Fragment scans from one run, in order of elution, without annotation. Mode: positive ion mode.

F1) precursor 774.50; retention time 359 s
++++ [above 60% of base peak]:
758.2129, 759.2139, 760.2195
+++ [25-60%]:
112.8955, 281.0515, 429.0794, 503.1193, 505.0993, 761.2014
++ [5-25%]:
114.8938, 221.0845, 318.7126, 322.7148, 336.6913, 415.0205, 470.5710, 484.5508, 524.5308, 550.5524, 552.5689, 586.4933, 644.5004, 689.6160, 726.4007, 752.8271, 755.6817, 756.4351, 759.5338

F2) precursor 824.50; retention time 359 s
++++ [above 60% of base peak]:
112.8940, 355.0695, 640.4376, 700.4277, 730.3187, 821.3373
+++ [25-60%]:
320.7208, 336.6913, 429.0778, 628.4872, 670.4443, 810.6511
++ [5-25%]:
114.8873, 166.9542, 264.7684, 470.5710, 688.3816, 817.4080

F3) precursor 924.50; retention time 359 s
++++ [above 60% of base peak]:
355.0664, 430.0836, 869.3256, 906.2955, 907.2565
+++ [25-60%]:
112.8951, 470.5716, 530.5412, 590.4673, 660.4086, 662.4416, 696.3746, 752.3429, 824.2579, 858.2411, 886.2136, 896.4336, 908.2181, 913.1575, 917.7123, 919.5614
++ [5-25%]:
586.4899, 658.4229, 692.3820, 694.3600, 754.3214, 798.3021, 868.2674

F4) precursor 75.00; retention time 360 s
++++ [above 60% of base peak]:
59.0488
++ [5-25%]:
53.0015, 56.0498, 58.0624, 60.0453, 61.0268, 69.0428
+ [below 5%]:
51.0207, 53.0386, 54.0009, 55.0526, 56.9628, 58.0255, 58.8715, 60.0769, 60.9850, 61.0409, 65.0382, 67.0554, 67.9859, 70.0459, 70.0638, 72.0793

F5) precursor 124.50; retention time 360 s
++++ [above 60% of base peak]:
118.0865
+++ [25-60%]:
58.0656, 59.0497, 73.0659
++ [5-25%]:
51.0235, 55.0552, 59.0724, 65.0387, 66.0467, 69.0687, 70.0655, 72.0798, 77.0386, 79.0536, 81.0709, 84.9584, 91.0554, 93.0619, 97.0640, 100.0778, 109.0110, 113.0614, 114.0905, 115.0778, 116.0704, 121.0313, 122.0444, 122.0940

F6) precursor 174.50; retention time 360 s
++++ [above 60% of base peak]:
105.0703, 126.0908, 133.0656
+++ [25-60%]:
86.0963, 120.0793, 135.0460, 149.0241, 163.0398
++ [5-25%]:
58.0653, 73.0654, 91.0541, 98.0606, 103.0533, 122.0636, 123.1173, 125.1061, 127.1234, 132.1025, 134.0677, 137.0774, 138.0676, 148.1082, 149.1156, 151.1069, 156.1015, 161.0985, 162.1113, 170.0943

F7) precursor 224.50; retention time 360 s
++++ [above 60% of base peak]:
205.1577
+++ [25-60%]:
149.0218
++ [5-25%]:
93.0676, 115.0521, 119.0473, 119.0850, 121.0621, 129.0652, 131.0856, 145.0982, 149.0576, 159.0660, 160.0740, 161.0776, 165.0534, 170.0852, 173.0836, 177.1280, 178.1252, 191.0808, 198.0744, 203.1445, 206.1626, 207.1728, 214.0887, 217.1049, 219.1715, 220.1814

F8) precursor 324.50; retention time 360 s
++++ [above 60% of base peak]:
112.8953, 197.9259, 309.1662, 312.1477, 317.1067
+++ [25-60%]:
59.0606, 69.0713, 98.9858, 111.1151, 114.8935, 118.0902, 121.1031, 131.0742, 149.0265, 151.1102, 199.1691, 212.0889, 212.8424, 243.1231, 279.1977, 283.2189, 301.1350, 305.1174, 307.1208, 311.1572, 319.0989, 321.1042, 321.1490

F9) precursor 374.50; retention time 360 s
++++ [above 60% of base peak]:
149.0247, 355.0727
+++ [25-60%]:
267.0009, 356.0736, 371.1012
++ [5-25%]:
73.0466, 112.8968, 129.0571, 147.0723, 150.0282, 151.1040, 167.0352, 199.9255, 207.0330, 250.9719, 251.9700, 268.0016, 268.9950, 281.0534, 341.1732, 351.9259, 353.1543, 357.0761, 358.0682, 363.1083, 363.1634, 371.3137, 372.1012

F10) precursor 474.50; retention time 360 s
++++ [above 60% of base peak]:
341.0156, 445.1177
+++ [25-60%]:
147.0644, 207.0311, 342.0188, 429.0862, 446.1251, 447.1212, 462.1444
++ [5-25%]:
73.0454, 149.0459, 208.0311, 221.0832, 222.0842, 223.0773, 225.0412, 281.0518, 295.1017, 324.9923, 343.0145, 359.0314, 369.1204, 370.1221, 430.0909, 431.0840, 459.1740, 461.1792, 465.1523

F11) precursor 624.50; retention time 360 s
++++ [above 60% of base peak]:
355.0725, 610.1878, 611.1793
+++ [25-60%]:
612.1877
++ [5-25%]:
221.0835, 266.9986, 281.0516, 295.1055, 356.0732, 357.0664, 358.0651, 369.1232, 415.0374, 600.3684, 609.3203, 610.5276, 613.1779, 614.1722, 614.3829, 617.4034, 618.4047
+ [below 5%]:
112.8957, 114.8923, 147.0707, 222.0858, 299.0755, 371.0957, 400.9792

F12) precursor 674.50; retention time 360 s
++++ [above 60% of base peak]:
112.8919, 341.0150, 429.0922, 655.3538
+++ [25-60%]:
114.8931, 221.0785, 281.0531, 355.0628, 656.3605
++ [5-25%]:
73.0467, 147.0631, 207.0267, 223.0752, 244.7847, 267.0005, 292.1072, 320.7208, 336.6947, 342.0172, 342.0325, 356.6892, 358.0587, 430.0777, 431.0839, 470.5712, 666.1729, 667.2231, 669.5890

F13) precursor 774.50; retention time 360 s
++++ [above 60% of base peak]:
758.2166, 759.2195, 760.2162
+++ [25-60%]:
112.8945, 281.0458, 341.0157, 429.0759, 752.3196, 767.4708
++ [5-25%]:
114.8897, 221.0770, 262.7539, 283.0406, 318.7147, 320.7128, 355.0733, 356.0683, 371.0957, 415.0361, 427.1317, 431.0869, 528.5282, 588.4787, 758.3627, 761.2122, 762.1869, 766.4056, 769.3655

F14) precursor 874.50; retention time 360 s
++++ [above 60% of base peak]:
528.5393, 660.4408, 766.3757, 836.2865
+++ [25-60%]:
112.8945, 114.8948, 644.4681, 648.5257, 664.4244, 706.5181, 722.4021, 736.3305, 758.3472, 858.4190, 864.5577, 865.3054
++ [5-25%]:
211.0865, 246.7795, 285.1758, 338.6818, 526.5250, 637.4747, 641.5103, 642.4478, 662.4529, 810.4982, 855.0873, 867.4294

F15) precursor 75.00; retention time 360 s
++++ [above 60% of base peak]:
59.0499
++ [5-25%]:
53.0024, 55.0542, 56.0528, 58.8792, 60.0481, 60.0792, 61.0312, 69.0450, 70.0633, 73.0655
+ [below 5%]:
53.0386, 58.0673, 65.0378, 68.8305, 70.0473, 72.0797

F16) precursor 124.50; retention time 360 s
++++ [above 60% of base peak]:
118.0864
+++ [25-60%]:
58.0661, 59.0501, 59.0733, 65.0395
++ [5-25%]:
55.0554, 57.0345, 61.0273, 67.0533, 69.0688, 71.0484, 72.0812, 73.0653, 77.0389, 79.0555, 80.0523, 81.0697, 91.0556, 92.0523, 100.0750, 103.0558, 107.0792, 109.0112, 111.0819, 115.0720, 119.0863, 121.0289, 122.0954

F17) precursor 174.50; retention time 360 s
++++ [above 60% of base peak]:
105.0688, 126.0906, 133.0640
+++ [25-60%]:
86.0956, 98.0597, 120.0787, 135.0429, 149.0222
++ [5-25%]:
58.0639, 69.0681, 70.0648, 77.0373, 79.0533, 89.0579, 93.0674, 103.0545, 107.0501, 125.1057, 127.1216, 138.0656, 143.1167, 152.1404, 156.0930, 157.0937, 163.0401, 163.0628, 170.0957, 171.1277

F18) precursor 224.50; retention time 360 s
++++ [above 60% of base peak]:
205.1578
+++ [25-60%]:
149.0229, 165.0551, 217.1034, 220.1762
++ [5-25%]:
59.0600, 69.0686, 77.0370, 79.0522, 93.0673, 111.1156, 115.0530, 121.0637, 145.1003, 147.0753, 157.1031, 159.0632, 160.0728, 177.0510, 198.0735, 206.1623, 207.0389, 208.1331, 209.0936, 219.1704, 221.1292, 221.1867, 222.1125

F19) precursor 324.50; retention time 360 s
++++ [above 60% of base peak]:
317.1103, 321.1096
+++ [25-60%]:
98.9843, 112.8946, 171.1268, 195.1190, 197.9295, 223.0685, 265.1611, 301.1293, 305.1368, 307.1194, 309.1334, 309.2167, 315.1013, 318.1188
++ [5-25%]:
59.0607, 111.1201, 114.8936, 131.0760, 173.0816, 278.1115, 281.0492, 312.2250, 313.1819, 315.2116, 319.1250, 321.9061

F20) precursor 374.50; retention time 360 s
++++ [above 60% of base peak]:
355.0722
+++ [25-60%]:
149.0242, 266.9997, 356.0717, 371.1058
++ [5-25%]:
73.0472, 112.8965, 129.0564, 150.0303, 167.0379, 199.9241, 207.0357, 265.0228, 267.9989, 268.9963, 279.1704, 281.0522, 334.2138, 341.0990, 341.1827, 351.9337, 352.2386, 353.2510, 357.0715, 358.0705, 362.1416, 363.1684, 372.0968

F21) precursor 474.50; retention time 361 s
++++ [above 60% of base peak]:
341.0173
+++ [25-60%]:
147.0638, 221.0878, 281.0513, 342.0219, 429.0884, 445.1185, 446.1162, 447.1229
++ [5-25%]:
73.0457, 112.8941, 207.0336, 208.0357, 222.0892, 223.0734, 282.0478, 295.1048, 324.9853, 343.0167, 369.1240, 370.1249, 430.0835, 431.0819, 443.1398, 451.1831, 459.1799, 461.1989, 462.1438

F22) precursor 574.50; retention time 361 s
++++ [above 60% of base peak]:
559.2380
+++ [25-60%]:
112.8954, 221.0848, 222.0815
++ [5-25%]:
99.0457, 114.8934, 212.8450, 223.0842, 226.0460, 281.0490, 282.0489, 295.1035, 327.2873, 420.6661, 489.2823, 534.1819, 543.2713, 550.2144, 551.2397, 558.2432, 562.2659, 565.1528, 565.3845, 567.1992, 568.2390, 568.3433, 570.2288, 572.3839

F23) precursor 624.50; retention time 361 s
++++ [above 60% of base peak]:
355.0659, 610.1796, 611.1794
+++ [25-60%]:
221.0840, 356.0710, 612.1794
++ [5-25%]:
147.0646, 222.0791, 267.0000, 281.0522, 295.1003, 318.7149, 357.0591, 358.0657, 416.0338, 600.3793, 601.3796, 609.2250, 613.1825, 614.1732, 617.3954
+ [below 5%]:
112.8926, 114.8920, 223.0825, 320.7236, 400.9595, 400.9898, 619.3860

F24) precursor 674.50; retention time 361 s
++++ [above 60% of base peak]:
355.0690, 429.0884, 430.0888
+++ [25-60%]:
207.0283, 221.0832, 322.7146, 341.0148, 343.0117, 431.0847, 651.1407, 654.3447, 655.3825, 661.3353, 664.4186, 671.3603
++ [5-25%]:
112.8938, 114.8931, 295.0973, 320.7264, 324.7171, 336.8423, 338.6824, 353.2575, 357.0643, 358.0621, 432.0938, 655.3173, 664.4404

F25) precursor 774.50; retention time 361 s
++++ [above 60% of base peak]:
758.2224, 759.2352, 760.2197
+++ [25-60%]:
112.8970, 281.0563, 503.1097
++ [5-25%]:
114.8978, 147.0623, 322.7208, 341.0188, 355.0742, 374.6596, 429.0949, 495.4146, 626.5037, 710.5945, 752.4956, 759.7573, 760.3180, 761.2230, 763.2335, 766.4223, 766.4478
+ [below 5%]:
244.7984, 762.2039, 764.4122, 764.8652, 768.6271

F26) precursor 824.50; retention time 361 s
++++ [above 60% of base peak]:
112.8985
+++ [25-60%]:
114.8941, 355.0754, 514.5597, 626.5166

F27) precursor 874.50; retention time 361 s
++++ [above 60% of base peak]:
112.8945, 854.2181
+++ [25-60%]:
114.8950, 486.5715, 522.5279, 570.5530, 600.4648, 604.4562, 616.4606, 642.4527, 658.4332, 676.4107, 678.3859, 788.4192, 790.3079, 794.3228, 822.2986, 858.2554, 864.3788, 868.2635, 868.4466
++ [5-25%]:
334.7033, 524.5384, 579.4942, 662.4216, 719.5029, 734.3905, 870.4120

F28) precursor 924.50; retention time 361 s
++++ [above 60% of base peak]:
826.2431, 906.2737, 922.0092
+++ [25-60%]:
112.8917, 114.8931, 530.5242, 566.5234, 604.4554, 696.3522, 766.3032, 907.2482, 908.2542, 916.3160, 918.3121
++ [5-25%]:
528.5339, 660.4168, 694.3466, 800.3202, 808.2863, 907.3267, 914.2267

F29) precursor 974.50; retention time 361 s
++++ [above 60% of base peak]:
112.8893, 688.3773, 836.3292, 908.2500, 953.1087, 956.1456
+++ [25-60%]:
114.8941, 322.7098, 334.6867, 544.5193, 616.4653, 716.3849, 776.3320, 848.2352, 850.2438, 884.2072, 952.8907, 957.2202, 960.0447, 966.3649
++ [5-25%]:
256.8211, 690.3780, 694.3615, 898.4705, 950.3422, 950.4380, 969.1458, 972.2962

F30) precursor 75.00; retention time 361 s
++++ [above 60% of base peak]:
59.0500
++ [5-25%]:
53.0011, 55.0526, 56.0478, 58.0604, 60.0453, 61.0280, 69.0443, 72.0795
+ [below 5%]:
51.0206, 53.0381, 54.0027, 55.0164, 57.0695, 58.0294, 60.0793, 60.9846, 61.0417, 65.0364, 66.0404, 70.0621, 72.0434, 73.0604

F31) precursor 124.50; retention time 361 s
++++ [above 60% of base peak]:
58.0644, 118.0844
+++ [25-60%]:
59.0489, 65.0383
++ [5-25%]:
55.0523, 57.0324, 59.0715, 67.0534, 70.0655, 72.0786, 73.0630, 77.0368, 79.0548, 81.0693, 83.0481, 91.0534, 93.0357, 93.0597, 98.0574, 100.0760, 107.0690, 108.0778, 109.0097, 114.0894, 117.0705, 119.0883, 120.0798, 121.0295

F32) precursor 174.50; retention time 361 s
++++ [above 60% of base peak]:
105.0685, 126.0901, 133.0637
+++ [25-60%]:
120.0782, 135.0428, 149.0211, 163.0484
++ [5-25%]:
58.0641, 69.0708, 77.0375, 86.0950, 91.0522, 98.0583, 103.0524, 125.1039, 127.1212, 129.0679, 132.0980, 134.0660, 135.1028, 137.0889, 138.0634, 143.1160, 151.1003, 156.0949, 162.1109, 170.0963, 171.0942

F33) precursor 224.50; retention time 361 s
++++ [above 60% of base peak]:
205.1593
+++ [25-60%]:
149.0230, 220.1817
++ [5-25%]:
69.0709, 77.0384, 85.0275, 91.0543, 93.0710, 117.0686, 121.0648, 127.1085, 128.0610, 133.0993, 159.0685, 165.0545, 168.0755, 173.0787, 177.0574, 177.1279, 198.0800, 202.1213, 204.1433, 206.1649, 207.0343, 215.1731, 217.1113, 219.1738, 221.1277

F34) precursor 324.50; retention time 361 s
++++ [above 60% of base peak]:
301.1384, 317.1063
+++ [25-60%]:
59.0598, 111.1147, 112.8965, 151.1012, 159.1346, 175.1035, 197.9314, 199.1704, 210.0765, 223.0719, 259.1453, 283.1695, 306.1388, 307.0457, 307.1156, 309.1129, 313.2404, 318.1108, 319.1411, 321.1301, 322.1578
++ [5-25%]:
117.0610, 271.1256, 293.1292, 307.1799, 319.1099

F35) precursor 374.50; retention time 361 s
++++ [above 60% of base peak]:
149.0212, 266.9962, 355.0730, 371.1035
+++ [25-60%]:
268.0016
++ [5-25%]:
71.0856, 73.0471, 112.8955, 114.8929, 129.0548, 167.0312, 193.1288, 199.9228, 207.0285, 207.1007, 221.0858, 259.1655, 268.9969, 281.0506, 341.0877, 341.1908, 353.3398, 356.0758, 357.0685, 362.1562, 363.1638, 364.1700, 372.1067

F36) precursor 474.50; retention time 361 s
++++ [above 60% of base peak]:
341.0157, 429.0860, 445.1203
+++ [25-60%]:
147.0642, 221.0840, 295.1038, 369.1169, 430.0910, 431.0894, 446.1192, 447.1140
++ [5-25%]:
112.8944, 207.0341, 281.0506, 282.0490, 297.0929, 324.9904, 342.0180, 343.0109, 359.0251, 370.1205, 443.1438, 448.1194, 459.1628, 459.3144, 462.1475, 469.1363, 471.1949

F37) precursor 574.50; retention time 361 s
++++ [above 60% of base peak]:
112.8948
+++ [25-60%]:
114.8941, 147.0623, 209.0257, 212.8419, 221.0797, 223.0820, 246.7866, 281.0439, 320.7228, 322.7163, 338.6888, 370.1190, 534.1917, 553.2176, 561.3186
++ [5-25%]:
154.0835, 225.0374, 248.7809, 260.7683, 262.7666, 318.7114, 336.6842, 358.6942, 382.9364, 480.6986, 533.5261, 560.3755

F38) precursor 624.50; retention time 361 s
++++ [above 60% of base peak]:
355.0676, 610.1853
+++ [25-60%]:
281.0494, 356.0683, 611.1884, 612.1874
++ [5-25%]:
112.8941, 114.8926, 147.0657, 221.0842, 223.0802, 267.0017, 269.0015, 282.0522, 283.0412, 295.1109, 357.0724, 358.0683, 369.1304, 400.9830, 401.9817, 415.0312, 416.0412, 600.3712, 608.2299, 613.1912, 617.4025, 618.3110

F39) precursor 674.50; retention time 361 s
++++ [above 60% of base peak]:
341.0105, 355.0714, 429.0833
+++ [25-60%]:
112.8944, 207.0295, 221.0853, 260.7629, 281.0504, 342.0120, 343.0143, 356.0651, 400.9787, 430.0930, 431.0904, 655.3729, 667.2391
++ [5-25%]:
114.8911, 147.0622, 264.7520, 336.6894, 338.6824, 357.0733, 653.2686, 655.3445, 656.3351, 657.3827, 659.2705, 669.4260

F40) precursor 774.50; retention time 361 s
++++ [above 60% of base peak]:
758.2216
+++ [25-60%]:
112.8950, 281.0551, 355.0635, 759.2218, 761.2360
++ [5-25%]:
114.8920, 221.0881, 322.6870, 336.7010, 341.0177, 429.0882, 430.0864, 505.1107, 570.5035, 600.4484, 628.5826, 660.4459, 692.3869, 712.4630, 751.4539, 758.5061, 758.8273, 759.2660, 760.2090, 760.2479, 761.2061, 766.2641

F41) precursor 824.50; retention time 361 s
++++ [above 60% of base peak]:
112.8931, 802.4390, 820.5096
+++ [25-60%]:
114.8888, 356.0740, 520.6127, 528.5404, 576.5302, 629.5815, 630.4712, 672.3706, 678.4116, 692.4166, 817.3493
++ [5-25%]:
318.7189, 320.7214, 503.1108, 508.5421, 577.5377, 693.6323

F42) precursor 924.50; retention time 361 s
++++ [above 60% of base peak]:
112.8947, 526.5197, 660.4393, 662.4398, 680.4141, 682.3826, 708.3414, 752.3213, 796.3380, 803.3193, 862.2484, 913.3260, 918.3263
+++ [25-60%]:
114.8911, 244.7837, 322.7053, 338.6805, 429.1079, 472.5684, 530.5195, 542.5109, 556.5342, 812.2740, 822.2599, 852.2711, 900.3680, 906.2701, 910.2599

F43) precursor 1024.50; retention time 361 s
++++ [above 60% of base peak]:
112.8963, 1021.3971
+++ [25-60%]:
114.8941, 704.4079, 866.2797, 897.2307, 912.2361, 930.2491, 944.7474, 950.1768, 1003.7903, 1010.0731, 1019.3851
++ [5-25%]:
244.7830, 432.2908, 544.5261, 906.2083, 1010.2840, 1017.9473
+ [below 5%]:
116.8918

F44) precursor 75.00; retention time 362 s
++++ [above 60% of base peak]:
59.0487
++ [5-25%]:
53.0012, 53.0387, 55.0519, 60.0457, 61.0280, 65.0387, 69.0430
+ [below 5%]:
51.0226, 56.0538, 57.0311, 58.0642, 58.8640, 58.9963, 60.0796, 67.0555, 70.0641, 71.0413, 72.0443, 72.0799, 73.0575

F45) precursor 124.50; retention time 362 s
++++ [above 60% of base peak]:
118.0866
+++ [25-60%]:
58.0659, 59.0495, 65.0396
++ [5-25%]:
55.0549, 57.0656, 59.0730, 61.0302, 70.0652, 72.0825, 73.0655, 77.0396, 79.0549, 91.0561, 93.0425, 95.0540, 100.0774, 109.0129, 109.0672, 115.0656, 115.0864, 117.0642, 119.0881, 120.0835, 121.0299, 122.0975
+ [below 5%]:
81.0693, 98.0616

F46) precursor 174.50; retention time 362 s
++++ [above 60% of base peak]:
126.0920, 133.0650
+++ [25-60%]:
105.0709, 120.0813, 135.0451, 149.0239
++ [5-25%]:
58.0644, 59.0473, 69.0709, 70.0650, 77.0405, 86.0947, 98.0605, 107.0505, 125.1066, 127.1224, 130.0654, 132.0985, 134.0694, 138.0673, 143.1161, 156.0899, 158.0848, 161.0955, 162.1156, 163.0420, 163.0637, 170.0975

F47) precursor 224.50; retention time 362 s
++++ [above 60% of base peak]:
149.0244, 205.1596
+++ [25-60%]:
85.0288, 198.0783, 206.1632, 217.1064, 220.1824, 221.1298
++ [5-25%]:
57.0704, 59.0583, 91.0541, 93.0699, 119.0863, 121.0669, 129.0698, 133.0911, 145.1022, 155.0734, 158.0289, 159.0672, 160.0758, 165.0576, 173.0820, 177.0560, 185.1269, 208.1381, 209.1543, 219.1764

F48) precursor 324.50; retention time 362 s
++++ [above 60% of base peak]:
112.8933, 197.9276, 301.1304, 307.1191, 317.1066, 321.0940
+++ [25-60%]:
59.0594, 98.9839, 111.1131, 114.8919, 149.0181, 151.0958, 159.0693, 171.0766, 175.0935, 199.1657, 215.0265, 221.1336, 225.0571, 279.1807, 295.1443, 302.1304, 305.0998, 307.2398, 309.0998, 309.2073, 311.2846, 321.1507

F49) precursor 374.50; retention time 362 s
++++ [above 60% of base peak]:
149.0227, 266.9940, 355.0690
+++ [25-60%]:
73.0466, 267.9976, 356.0730, 371.1020, 372.0984
++ [5-25%]:
112.8940, 129.0550, 133.0837, 167.0335, 199.9287, 241.1718, 250.9659, 259.1777, 268.9943, 281.0483, 341.0862, 341.1749, 351.1273, 351.9226, 353.1987, 357.0602, 362.1996, 363.1612, 364.1696, 367.0806

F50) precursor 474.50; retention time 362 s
++++ [above 60% of base peak]:
341.0171, 429.0899, 445.1190
+++ [25-60%]:
369.1227, 430.0864, 446.1173, 447.1192
++ [5-25%]:
73.0474, 147.0658, 207.0316, 221.0843, 222.0865, 281.0490, 295.0978, 325.9872, 342.0215, 343.0131, 370.1240, 371.1179, 431.0816, 432.0876, 448.1193, 451.1945, 457.1823, 459.1685, 460.1566, 462.1489, 463.1491

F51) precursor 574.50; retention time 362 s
++++ [above 60% of base peak]:
112.8936, 371.1112
+++ [25-60%]:
114.8913, 221.0831, 295.0935, 320.7189, 348.7118, 355.0634, 370.1335, 501.3094, 534.1909, 552.2297, 559.2767, 560.3613
++ [5-25%]:
109.1062, 214.8478, 222.0865, 223.0681, 244.7859, 246.7799, 281.0510, 342.6989, 394.6504, 489.9847, 522.4761, 551.2037, 565.3165, 568.5243

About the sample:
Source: Homo sapiens
Instrument: TripleTOF 5600+
Material: serum
Method: SWATH positive mode
Clinical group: NASH with hepatocellular carcinoma
Title: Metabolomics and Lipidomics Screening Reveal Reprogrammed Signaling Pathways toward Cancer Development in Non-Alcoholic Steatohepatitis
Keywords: NASH, HCC, Cancer, Metabolomics
